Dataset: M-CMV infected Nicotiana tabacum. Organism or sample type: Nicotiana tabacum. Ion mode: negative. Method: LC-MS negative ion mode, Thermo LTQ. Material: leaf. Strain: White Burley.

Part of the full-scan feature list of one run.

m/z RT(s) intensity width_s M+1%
496.4 332 1.2e4 2 -
471.5 332 1.1e4 3 36
795.7 332 1.0e4 8 50
305.2 332 9.6e5 2 24
571.5 332 5.6e5 2 28
331.4 332 3.8e5 20 25
346.4 332 1.2e5 45 -
297.4 332 8.4e4 3 -
267.4 332 4.7e4 2 19
611.1 332 3.6e4 2 37
887.1 332 3.6e4 5 36
712.6 332 3.2e4 6 54
888.0 332 2.9e4 4 39
873.6 332 2.8e4 15 -
765.6 332 1.8e4 3 75
392.9 332 1.3e4 6 -
373.3 332 1.1e4 6 -
303.4 332 1.1e4 2 -
691.5 332 1.1e4 2 65
669.6 333 1.5e4 2 -
505.5 333 1.4e4 2 -
359.4 333 1.3e4 12 -
637.5 333 1.2e4 2 -
483.5 333 1.8e5 2 28
409.3 333 1.8e5 2 19
489.3 333 3.4e4 2 -
401.4 333 3.0e4 3 -
461.5 333 1.4e4 3 -
675.4 333 2.2e5 2 38
286.6 333 1.7e5 2 20
285.6 333 4.9e4 2 -
763.6 333 3.4e4 2 40
381.4 333 2.1e4 2 28
355.4 334 2.9e4 2 24
683.6 334 2.3e4 2 47
578.2 334 1.2e4 1 35
301.2 334 3.7e4 2 23
289.2 334 1.4e4 2 -
597.5 334 1.3e4 2 28
814.8 334 1.0e4 3 -
